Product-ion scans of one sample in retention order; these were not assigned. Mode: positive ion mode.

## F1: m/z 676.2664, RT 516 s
ProductMz: 184.072 311.257 673.527 676.266 185.075 537.317 66.004 250.140 117.092 674.411 223.160 377.810 363.267 297.209 673.688 187.077 410.233 491.337 340.293 166.087 669.588 104.110 421.318 407.143 163.106 199.118 313.326 337.263 215.147 535.491 540.242 673.343 219.178 114.143 339.275 221.180
height: 999 496 245 214 199 142 127 120 118 118 116 116 109 107 105 103 103 103 101 98 98 94 94 92 90 90 90 90 88 88 88 88 87 83 83 81

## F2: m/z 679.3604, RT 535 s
ProductMz: 335.174 184.072 510.189 279.109 565.243 509.183 621.303 566.245 213.163 271.203 223.047 453.117 622.309 643.293 243.171 215.144 279.147 149.022 336.173 350.260 194.037 264.328 452.553 164.928 115.053 366.333 186.070 193.061 282.281 305.232 508.109 99.121 313.272 623.349 264.265 336.195
height: 999 941 757 730 602 594 508 385 361 327 322 269 249 217 208 175 159 157 157 150 148 148 141 139 137 134 132 132 130 130 130 128 125 125 121 121

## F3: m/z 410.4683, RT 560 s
ProductMz: 410.470 184.069 264.266 408.448 214.250 123.886 201.094 149.136 111.086 242.286 372.215 130.067 179.176 128.114 162.132 215.249 325.162 354.170 178.196 248.235 109.097 284.292 158.158 186.218 408.687 215.111 365.158 407.402 145.100 95.082 373.667 227.105 408.221 371.200 158.188 350.681
height: 999 199 140 106 96 89 89 88 85 82 81 80 78 74 74 74 71 70 69 69 67 65 62 62 60 56 56 56 55 47 47 44 43 38 37 33

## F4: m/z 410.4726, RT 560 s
ProductMz: 410.472 135.112 125.001 363.251 408.419 359.333 408.452 122.100 183.066 212.079 96.082 111.078 144.087 206.087 237.104 186.223 284.288 363.331 195.100 264.268 124.090 159.202 408.487 161.134 269.294 270.312 291.979 242.281 185.070 184.071 407.704 333.822 385.136 394.401 360.725
height: 999 158 129 111 111 107 107 105 105 96 94 92 89 85 85 83 83 83 80 80 76 76 74 69 69 69 69 65 63 62 60 58 51 45 44

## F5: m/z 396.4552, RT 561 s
ProductMz: 396.455 114.094 242.287 340.361 144.173 292.992 109.101 116.069 148.988 351.159 264.260 257.101 321.246 186.217 241.085 279.248 184.072 129.067 155.140 213.117 272.011 167.031 394.211 270.188 283.208
height: 999 165 156 147 136 136 134 130 125 123 121 119 117 114 114 108 99 97 95 95 88 84 75 64 51

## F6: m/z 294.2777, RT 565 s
ProductMz: 294.276 111.070 110.060 163.095 97.052 177.168 204.923 172.088 98.055 124.109 125.052 165.132 237.107 277.082
height: 999 187 149 145 128 128 117 107 103 98 96 86 84 54

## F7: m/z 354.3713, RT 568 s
ProductMz: 354.372 284.291 184.071 102.092 124.998 265.268 158.153 264.268 310.910 98.095 114.094 148.085 189.160 279.258 285.299 88.078 286.304 121.103 96.082 184.201 235.174 98.981 266.281 140.146 194.182 245.132 313.326 265.300 203.178 326.340 184.225 352.370 210.216 185.078 284.189 281.075
height: 999 804 577 277 179 179 169 166 151 125 123 121 121 119 112 108 102 100 99 99 93 84 84 82 82 82 82 80 78 78 74 73 65 63 58 56

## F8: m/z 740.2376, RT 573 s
ProductMz: 184.073 699.213 701.206 361.272 700.206 185.076 603.542 362.277 293.285 702.207 159.112 378.273 480.340 480.515 201.169 211.149 559.512 433.143 433.242 599.534 133.103 186.070 349.017 308.292 469.146 717.223 736.576 186.110 280.298 121.103 104.107 162.955 193.156 325.271 683.638 422.364
height: 999 319 186 168 156 136 66 65 64 49 46 43 43 41 40 40 39 37 37 37 36 35 35 35 35 35 35 34 33 32 30 29 29 29 29 28

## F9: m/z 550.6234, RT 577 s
ProductMz: 550.625 497.277 363.172 282.314 268.300 308.106 419.231 501.021 270.276 311.369 339.391 420.235 548.567 364.180 482.521 167.067 518.455 254.286 534.551 470.131 508.420 133.102 283.312 422.363 209.189 283.281 422.244 109.101 242.290 307.258 311.288 335.338 349.135 143.086 268.329 307.112
height: 999 286 273 208 154 141 137 132 126 124 124 124 119 115 115 113 111 108 106 102 100 97 97 97 95 95 93 91 87 87 85 85 85 82 82 82

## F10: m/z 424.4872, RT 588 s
ProductMz: 424.483 408.448 198.219 200.250 144.115 254.281 418.706 422.379 408.242 184.106 270.279 109.105 255.291 307.146 421.232 163.050 271.215 159.114 111.044 156.090 386.326 323.945 258.274 201.236 226.249 223.055 124.087 155.076 228.227 257.299 298.306 214.250 277.172 141.084 209.209 284.340
height: 999 220 172 149 141 131 124 124 120 118 116 112 112 110 110 108 108 106 104 104 104 102 100 97 97 95 93 93 91 91 91 89 87 85 85 85

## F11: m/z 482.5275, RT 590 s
ProductMz: 482.528 480.512 254.283 258.276 464.514 226.251 282.315 230.248 255.286 286.310 465.519 240.267 241.271 283.315 268.297 296.329 227.248 466.520 228.230 259.278 466.450 123.113 217.102 339.284 373.852 292.264 344.242 364.002 180.179 253.278 279.151 467.518 110.094 142.082 177.168 284.333
height: 999 276 228 159 106 88 71 59 48 45 39 36 31 28 26 25 24 23 23 22 19 18 18 17 17 17 17 16 16 16 16 16 16 16 15 15

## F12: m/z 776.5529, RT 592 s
ProductMz: 184.072 385.271 494.564 387.288 392.296 495.565 185.076 386.280 95.088 510.560 731.501 774.537 732.489 146.980 633.596 522.592 390.298 597.498 774.585 721.471 597.558 637.552 181.076 388.291 361.264 149.131 163.108 732.554 319.190 120.967 133.099 411.481 263.244 591.545 643.390 206.223
height: 999 408 280 220 218 193 166 163 157 138 129 129 125 120 115 109 107 102 102 98 97 97 95 95 94 92 91 89 88 84 82 80 78 77 77 76

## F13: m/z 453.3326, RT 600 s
ProductMz: 187.035 436.487 226.252 230.245 258.275 254.281 202.217 188.041 227.258 205.048 240.266 189.042 259.284 198.222 121.101 91.892 254.317 282.313 437.490 179.821 133.061 105.072 270.270 206.049 450.510 186.865 231.249 224.236 453.339 117.846 177.113 240.289 243.284 296.179 164.916 366.308
height: 999 225 164 146 125 121 92 84 78 73 58 57 56 54 49 47 47 47 47 44 42 40 40 39 39 38 37 35 35 34 34 32 31 31 29 29

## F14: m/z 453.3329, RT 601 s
ProductMz: 187.036 436.488 226.251 205.049 198.221 230.246 254.282 453.339 188.038 95.087 258.280 111.116 437.488 296.329 282.314 259.280 286.311 124.025 186.232 434.463 118.086 202.215 211.264 181.151 125.104 72.096 97.104 399.478 113.909 151.116 133.063 186.064 191.182 256.271 440.395 74.100
height: 999 115 110 104 99 92 75 72 68 42 40 35 34 31 30 29 28 27 25 25 24 24 24 24 23 23 22 22 21 21 21 20 20 19 19 19

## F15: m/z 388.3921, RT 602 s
ProductMz: 388.392 207.047 121.099 280.222 173.138 95.087 357.790 347.284 312.324 164.107 287.078 369.384 386.272 343.221 301.322 208.034 301.815 325.331 255.148
height: 999 135 132 130 126 124 120 117 113 98 87 87 87 85 81 73 73 62 49

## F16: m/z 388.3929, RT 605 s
ProductMz: 388.393 124.079 184.077 205.041 287.304 136.077 190.834 335.809 149.018 301.012 161.089 332.173 111.039 271.238 243.111 386.304 269.151 287.146 246.220 319.255 259.123 374.333 239.185 343.211 153.090 314.115 261.220 346.308 168.112 306.329 312.325 150.982 189.160 261.866
height: 999 89 79 75 74 70 70 70 69 69 67 67 65 65 64 62 61 60 57 56 55 55 53 53 51 51 48 48 45 43 41 38 37 32

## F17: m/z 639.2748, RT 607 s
ProductMz: 279.114 223.049 639.275 271.203 335.176 327.253 280.116 451.111 585.211 213.168 159.079 215.141 272.202 471.093 244.175 259.019 193.049 213.808 147.111 464.526 241.060 483.530 295.145 179.180 90.978 216.175 307.181 97.103 169.074 203.175 139.082 454.125 252.137 264.268 353.046 548.148
height: 999 233 231 198 195 166 165 123 118 115 113 112 112 109 106 105 103 102 96 95 94 94 85 81 80 80 80 78 78 77 75 75 74 74 74 74

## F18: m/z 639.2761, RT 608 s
ProductMz: 279.112 280.116 335.177 223.052 213.161 271.203 147.117 264.265 639.275 216.149 226.253 395.055 118.095 147.020 269.183 269.311 259.033 142.156 268.292 271.254 521.584 618.641 64.908 127.142 77.030 138.088 257.025 351.062 120.090 319.169 497.273 254.275 282.129 215.144 296.258 331.188
height: 999 421 397 351 334 334 286 235 227 197 185 166 163 156 145 139 133 132 123 123 123 123 118 118 116 116 114 114 109 109 109 106 106 104 104 102

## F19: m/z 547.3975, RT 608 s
ProductMz: 437.359 409.333 547.395 545.587 245.227 545.464 187.099 544.560 133.086 256.261 193.098 387.292 111.116 193.189 325.235 433.527 438.369 489.375 132.892 149.124 278.196 259.296 124.088 328.246 199.172 271.110 123.115 166.102 270.303 127.113 152.122 287.314 347.220 249.179 282.272 295.218
height: 999 855 769 697 683 647 568 554 518 503 460 460 453 453 453 453 446 439 431 431 431 424 417 417 410 410 402 402 402 395 395 388 388 381 374 374

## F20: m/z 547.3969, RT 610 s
ProductMz: 547.397 243.159 437.359 409.330 438.357 265.139 459.347 121.103 431.311 460.345 353.270 299.216 265.256 244.164 419.806 256.261 545.528 284.294 343.222 171.141 165.120 346.867 169.207 135.119 139.071 285.303 263.235 149.022 295.321 502.260 219.208 266.259 218.934 237.227 293.173 124.085
height: 999 559 447 438 288 266 230 229 180 175 172 161 143 136 130 129 127 123 118 116 114 114 113 111 111 111 109 107 107 107 104 102 100 100 100 98

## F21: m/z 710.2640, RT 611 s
ProductMz: 184.072 667.240 669.236 668.239 494.562 286.307 670.250 495.558 185.077 86.885 685.253 117.094 341.361 573.515 124.997 183.934 184.103 137.132 320.146 345.316 521.385 373.184 172.114 533.472 574.539 243.132 319.251 463.325 186.069 454.509 670.319 177.113 419.231 211.096 249.255 248.207
height: 999 617 327 235 212 180 145 125 119 101 98 93 88 88 84 82 82 81 77 77 77 76 75 75 75 72 72 72 71 71 71 69 69 68 68 67

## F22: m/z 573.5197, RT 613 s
ProductMz: 573.517 293.168 271.188 485.348 133.065 571.501 211.142 412.324 457.324 124.088 127.115 147.126 312.292 297.151 502.440 407.294 311.294 221.115 463.372 109.103 121.048 500.397 247.203 377.365 185.119 125.088 121.096 286.318 89.101 133.082 235.134 321.257 435.337 536.584 277.179 297.205
height: 999 290 280 252 217 169 165 152 148 144 144 142 138 128 124 122 120 114 114 112 112 112 108 108 102 100 97 97 95 95 95 95 95 93 91 91

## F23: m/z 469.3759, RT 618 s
ProductMz: 466.534 240.266 467.532 254.285 226.249 450.500 287.171 268.295 244.265 288.177 467.866 205.217 109.100 467.681 261.258 451.470 255.289 230.247 296.329 451.512 104.051 254.954 111.080 135.116 188.065 206.198 310.352 430.123 258.279 287.317 294.300 156.149 137.134 467.325 448.503 104.971
height: 999 950 567 509 491 468 459 338 324 320 320 302 297 293 288 284 270 265 265 265 261 261 252 252 252 252 252 248 239 239 239 234 225 225 220 216

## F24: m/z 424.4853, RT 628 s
ProductMz: 424.486 214.253 254.285 186.217 228.267 422.430 290.266 296.334 191.174 197.076 228.233 131.080 326.350 202.218 271.192 109.072 408.462 421.252 96.095 144.137 381.252 158.155 409.459 153.146 350.194 105.069 173.167 187.221 291.188 342.271 256.266 162.104 377.207 161.134 212.241 212.169
height: 999 59 53 42 42 38 37 37 35 34 33 33 33 31 31 31 30 30 30 29 29 28 28 28 27 27 27 27 27 27 26 25 25 24 24 23

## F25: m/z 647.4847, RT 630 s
ProductMz: 647.483 321.237 644.391 124.087 447.321 118.085 165.130 282.315 531.413 355.289 645.497 231.122 264.267 628.613 109.103 266.282 475.361 190.110 212.239 136.079 282.272 518.546 519.063 143.108 98.073 225.160 455.091 599.583 266.931 335.292 438.515 581.708 155.088 286.314 559.448 115.077
height: 999 338 249 239 227 215 193 193 163 157 157 145 143 143 139 139 139 137 135 133 133 133 131 129 125 125 123 123 121 121 121 121 119 119 117 115

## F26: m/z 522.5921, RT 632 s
ProductMz: 250.249 522.595 264.265 520.578 254.280 252.263 93.072 238.249 270.276 260.269 367.205 251.254 253.273 268.262 269.267 242.283 266.274 270.321 469.251 475.442 519.550 238.271 233.226 464.501 507.487 520.339 431.137 239.254 483.564 140.186 506.545 265.263 492.540 429.327 452.426 338.384
height: 999 738 195 121 112 109 101 100 97 95 92 86 86 81 81 77 77 75 74 74 72 71 67 67 67 67 66 61 61 57 57 55 55 54 52 51

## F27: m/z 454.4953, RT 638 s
ProductMz: 454.493 452.517 230.244 436.482 282.315 254.285 226.251 184.214 187.033 295.023 227.255 286.310 256.283 127.110 255.287 258.275 194.079 235.128 335.131 165.089 437.488 171.135 202.213 213.265 198.215 214.209 324.360 259.284 285.326 203.087 207.212 215.208 197.199 268.315 216.236 446.288
height: 999 748 232 213 192 187 125 115 102 100 96 91 89 86 84 84 83 81 81 77 77 74 74 74 73 70 67 65 65 64 62 61 60 60 57 57

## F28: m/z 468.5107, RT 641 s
ProductMz: 468.511 244.259 287.173 240.268 466.537 254.280 465.526 256.263 268.295 450.497 214.218 215.158 133.100 311.351 199.222 228.263 135.022 200.104 186.083 210.144 408.458 451.442 452.511 152.115 408.179 230.240 255.294 257.283 258.275 270.282 352.381 119.081 228.224 109.099 226.251 234.269
height: 999 319 319 295 241 202 175 171 168 168 153 148 144 140 137 137 135 135 133 131 131 126 122 120 120 115 115 113 113 113 113 109 109 106 106 106

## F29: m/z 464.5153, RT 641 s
ProductMz: 464.518 462.498 242.284 214.251 462.365 270.316 273.103 240.264 147.116 157.182 417.263 299.059 373.323 448.482 244.248 228.233 293.247 462.428 284.296 226.248 238.247 157.057 200.199 461.503 286.307 417.344 241.189 267.281 97.099 258.291 273.146 244.283 421.309 446.435 191.185 254.278
height: 999 189 154 109 92 90 82 80 77 72 71 70 70 70 68 67 64 63 61 56 55 54 54 54 53 53 52 52 51 51 51 49 49 49 47 47

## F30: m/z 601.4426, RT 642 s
ProductMz: 601.443 299.219 491.407 321.202 407.317 513.385 429.305 303.232 535.436 408.314 492.401 111.091 438.499 530.281 258.285 112.078 219.216 596.893 151.102 190.112 535.489 263.245 598.574 430.292 155.142 518.492 322.221 599.601 123.115 229.213 485.363 263.223 459.324 304.245 336.322 123.093
height: 999 608 499 436 430 286 232 185 153 143 141 133 130 128 116 115 111 106 104 103 103 101 101 99 98 96 94 94 93 93 93 89 89 88 88 86

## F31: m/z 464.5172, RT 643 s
ProductMz: 464.514 242.283 160.124 420.380 462.481 192.173 368.407 214.252 268.298 254.289 417.288 182.188 189.009 324.371 230.244 461.489 355.369 143.089 280.159 270.323 258.279 368.433 54.993 459.678 237.138 388.173 238.254 256.270 462.494 242.243 405.131 423.287 185.095 228.236 155.066 437.168
height: 999 138 109 97 97 94 84 83 82 80 80 79 79 79 78 78 76 75 75 72 70 70 68 68 67 67 66 66 66 64 64 64 63 63 62 62

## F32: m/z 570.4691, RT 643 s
ProductMz: 271.192 409.329 127.111 300.290 282.277 297.202 465.394 240.263 135.113 282.310 325.232 100.079 271.289 312.324 265.256 313.328 521.578 125.097 258.285 283.311 252.267 466.403 125.135 522.564 123.113 190.839 254.287 271.227 283.280 107.087 273.196 111.118 128.123 353.401 106.031 187.781
height: 999 480 460 439 387 368 341 312 280 239 227 207 205 205 197 192 180 178 175 175 173 171 166 158 156 156 156 156 156 151 146 144 144 144 139 139

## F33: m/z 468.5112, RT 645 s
ProductMz: 468.513 466.536 240.263 451.467 450.500 138.132 268.307 258.280 244.266 258.320 287.171 252.226 151.082 109.099 214.249 214.215 227.252 255.291 271.087 245.216 111.080 272.303 306.290 465.516 255.180 414.373 449.451 149.129 199.093 228.269 282.313 318.367 189.159 226.250 198.224 230.240
height: 999 476 225 185 168 154 137 128 115 112 110 108 104 102 102 101 101 101 97 95 93 91 91 91 90 90 90 88 88 86 86 86 84 84 82 82

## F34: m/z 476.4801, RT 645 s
ProductMz: 476.481 474.460 357.286 228.232 256.256 429.291 137.090 116.084 109.103 316.122 474.355 315.190 431.212 242.284 334.342 124.085 256.311 266.281 420.306 163.144 191.155 387.339 228.272 284.283 240.227 323.134 397.426 416.716 431.274 280.175 120.092 170.966 404.751 449.464 295.279 430.370
height: 999 161 123 121 110 110 105 104 95 88 88 87 87 85 85 84 84 84 84 82 82 81 79 79 76 76 74 73 73 71 70 70 70 70 68 68

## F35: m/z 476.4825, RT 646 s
ProductMz: 476.481 363.206 229.264 109.099 200.205 193.153 141.087 256.270 335.178 195.194 181.087 257.273 474.501 137.134 125.079 228.224 259.180 268.293 277.136 193.194 255.251 441.297 473.110 473.019 226.243 277.229 473.496 124.087 238.257 336.326 473.415 187.074 207.175 195.116 381.178 368.380
height: 999 104 96 94 94 93 91 90 90 87 82 82 82 79 77 77 77 77 77 73 73 73 73 70 69 67 67 66 65 63 63 62 60 59 59 58

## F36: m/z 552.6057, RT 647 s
ProductMz: 254.283 282.314 550.629 492.549 226.254 283.318 255.292 464.522 520.577 256.273 270.275 482.524 301.133 534.562 550.703 133.086 465.522 439.504 493.548 311.293 240.265 549.569 312.292 284.291 298.331 510.567 127.135 224.180 259.168 437.195 233.040 275.270 125.135 201.993 296.296 296.341
height: 999 892 884 536 302 282 221 221 221 186 173 164 153 150 150 147 147 142 141 138 131 123 120 117 113 113 100 100 100 100 97 97 95 94 94 92

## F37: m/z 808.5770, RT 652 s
ProductMz: 184.072 207.998 522.558 293.213 808.583 749.511 454.501 146.981 311.200 510.549 438.502 270.976 440.516 625.506 297.315 805.563 132.129 273.225 164.010 166.089 253.167 284.008 449.451 627.529 145.812 528.250 185.072 482.525 605.582 624.504 806.567 169.090 275.117 383.347 623.489 511.620
height: 999 382 216 178 164 156 140 120 117 111 103 96 96 96 94 93 91 87 84 84 82 82 82 82 81 81 80 80 80 80 80 78 78 78 78 77

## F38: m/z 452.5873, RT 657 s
ProductMz: 226.285 230.281 198.249 212.267 286.346 282.319 283.356 450.537 258.321 267.867 330.200 227.290 147.100 297.220 97.116 308.372 147.139 213.155 329.291 349.858 275.803 256.188 114.088 268.334 124.104 156.196
height: 999 993 456 440 357 340 318 296 273 247 231 225 218 218 215 212 196 196 193 193 190 180 177 173 170 170

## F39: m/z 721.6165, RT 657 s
ProductMz: 607.482 663.551 685.535 551.410 664.555 184.099 552.412 718.925 608.482 719.929 495.339 164.031 666.582 494.604 361.328 439.271 482.589 102.858 577.609 662.559 681.589 496.538 358.304 553.422 578.605 658.727 125.116 200.149 551.518 166.094 120.984 542.580 627.035 288.350 407.381 525.657
height: 999 919 622 608 444 423 415 361 324 306 285 212 142 139 133 130 127 119 119 113 113 112 109 106 103 101 100 98 97 95 94 94 92 89 89 86

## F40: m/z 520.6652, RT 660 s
ProductMz: 135.164 440.370 475.561 423.296 266.888 195.787 471.495 133.127 502.585 106.105 518.706 254.321 311.264 518.604 243.178 265.150 464.690 264.309 285.137 476.559
height: 999 885 856 828 785 728 728 714 699 685 671 656 628 628 613 613 528 500 485 442

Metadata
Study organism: Pseudomonas aeruginosa group
Acquired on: maXis
Study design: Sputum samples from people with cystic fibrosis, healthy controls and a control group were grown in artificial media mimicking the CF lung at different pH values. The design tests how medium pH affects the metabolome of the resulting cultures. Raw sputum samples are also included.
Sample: material: sputum (uncultured); health: cystic fibrosis
Title: WinCF pH Experiments
